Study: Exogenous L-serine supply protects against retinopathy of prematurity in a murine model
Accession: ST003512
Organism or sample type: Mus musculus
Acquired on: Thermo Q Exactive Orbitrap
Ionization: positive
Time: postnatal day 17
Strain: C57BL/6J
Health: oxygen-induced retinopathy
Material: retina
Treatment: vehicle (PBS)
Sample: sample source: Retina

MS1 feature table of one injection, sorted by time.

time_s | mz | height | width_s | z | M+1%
396 | 244.153 | 9.1e4 | 21 | 1 | 15
396 | 128.071 | 6.3e4 | 90 | - | -
396 | 176.037 | 5.3e4 | 26 | - | -
396 | 231.054 | 4.3e4 | 32 | - | -
396 | 245.149 | 2.7e4 | 30 | - | -
396 | 293.073 | 2.6e4 | 12 | - | -
396 | 205.063 | 2.4e4 | 23 | - | -
396 | 193.063 | 2.3e4 | 9 | - | -
396 | 215.084 | 2.2e4 | 18 | - | -
397 | 139.050 | 1.8e5 | 17 | 1 | 6
397 | 136.091 | 1.4e5 | 7 | - | -
397 | 220.177 | 8.5e4 | 21 | - | -
397 | 268.184 | 7.2e4 | 5 | - | -
397 | 145.979 | 3.1e4 | 58 | - | -
397 | 346.072 | 2.5e4 | 14 | - | -
399 | 136.033 | 1.2e5 | 11 | - | -
399 | 131.156 | 9.9e4 | 18 | - | -
399 | 220.059 | 7.2e4 | 8 | - | -
399 | 172.096 | 6.5e4 | 53 | - | -
399 | 217.118 | 3.1e4 | 24 | - | -
399 | 113.056 | 2.6e4 | 18 | - | -
400 | 245.076 | 2.5e5 | 17 | 1 | 10
400 | 90.055 | 1.4e5 | 28 | - | -
400 | 449.009 | 6.3e4 | 15 | - | -
400 | 152.056 | 6.1e4 | 34 | - | -
400 | 371.031 | 5.0e4 | 15 | - | -
400 | 200.091 | 3.0e4 | 21 | - | -
400 | 333.108 | 2.6e4 | 16 | - | -
400 | 806.567 | 2.4e4 | 18 | - | -
400 | 170.064 | 2.3e4 | 49 | - | -
402 | 96.008 | 6.0e4 | 14 | - | -
402 | 387.082 | 4.5e4 | 14 | - | -
402 | 149.045 | 2.4e4 | 14 | - | -
403 | 130.185 | 1.7e5 | 10 | - | -
403 | 167.069 | 2.3e4 | 14 | - | -
403 | 204.029 | 2.3e4 | 18 | - | -
404 | 103.955 | 1.4e5 | 10 | - | -
404 | 144.950 | 4.4e4 | 64 | - | -
404 | 275.074 | 4.3e4 | 14 | - | -
404 | 269.160 | 3.7e4 | 28 | - | -
404 | 232.063 | 3.0e4 | 20 | - | -
404 | 511.127 | 3.0e4 | 15 | - | -
404 | 217.154 | 2.7e4 | 52 | - | -
404 | 481.104 | 2.6e4 | 15 | - | -
404 | 519.112 | 2.2e4 | 12 | - | -
405 | 314.091 | 1.1e5 | 18 | - | -
405 | 133.049 | 2.7e4 | 15 | - | -
407 | 130.186 | 2.0e5 | 9 | - | -
407 | 281.047 | 9.4e4 | 26 | - | -
407 | 298.114 | 9.1e4 | 19 | 1 | 13
407 | 330.059 | 6.5e4 | 23 | 1 | 26
407 | 226.081 | 5.9e4 | 15 | - | -
407 | 142.086 | 4.9e4 | 27 | - | -
407 | 307.026 | 2.9e4 | 18 | - | -
407 | 274.110 | 2.7e4 | 28 | - | -
407 | 146.117 | 2.6e4 | 22 | - | -
407 | 235.060 | 2.4e4 | 22 | - | -
408 | 189.123 | 2.2e5 | 49 | - | -
408 | 103.955 | 1.3e5 | 6 | - | -
408 | 223.044 | 8.9e4 | 35 | - | -
408 | 349.073 | 6.0e4 | 32 | - | -
408 | 289.040 | 3.5e4 | 23 | - | -
408 | 169.068 | 2.3e4 | 19 | - | -
409 | 130.132 | 1.1e5 | 14 | - | -
409 | 144.951 | 3.0e4 | 10 | - | -
412 | 132.065 | 9.8e4 | 22 | - | -
412 | 146.027 | 4.0e4 | 23 | - | -
412 | 164.037 | 3.7e4 | 22 | - | -
413 | 168.065 | 2.5e5 | 18 | - | -
413 | 197.988 | 1.5e5 | 44 | - | -
413 | 229.050 | 1.4e5 | 19 | 1 | 10
413 | 249.024 | 2.8e4 | 46 | - | -
413 | 118.086 | 2.5e4 | 25 | - | -
413 | 353.068 | 2.2e4 | 10 | - | -
414 | 120.011 | 1.9e5 | 63 | - | -
414 | 236.058 | 4.3e4 | 22 | - | -
414 | 145.014 | 4.2e4 | 21 | - | -
414 | 199.008 | 3.8e4 | 49 | - | -
415 | 74.061 | 1.7e5 | 119 | - | -
415 | 175.042 | 8.4e4 | 18 | - | -
415 | 239.000 | 7.0e4 | 44 | - | -
415 | 263.037 | 3.8e4 | 28 | - | -
415 | 374.105 | 3.7e4 | 12 | - | -
415 | 388.999 | 3.4e4 | 17 | - | -
417 | 335.058 | 4.2e4 | 15 | - | -
418 | 103.955 | 1.6e5 | 37 | - | -
418 | 240.101 | 1.2e5 | 17 | - | -
418 | 144.065 | 6.8e4 | 17 | - | -
418 | 190.050 | 4.4e4 | 28 | - | -
418 | 162.021 | 3.0e4 | 16 | - | -
419 | 413.123 | 6.8e4 | 20 | - | -
419 | 139.017 | 3.8e4 | 90 | - | -
419 | 100.040 | 2.9e4 | 21 | - | -
419 | 732.553 | 2.3e4 | 9 | - | -
419 | 146.947 | 2.2e4 | 50 | - | -
421 | 232.217 | 1.4e5 | 8 | - | -
421 | 136.037 | 4.1e4 | 9 | - | -
421 | 120.066 | 3.1e4 | 18 | - | -
421 | 78.358 | 2.8e4 | 8 | - | -
421 | 123.066 | 2.3e4 | 21 | - | -
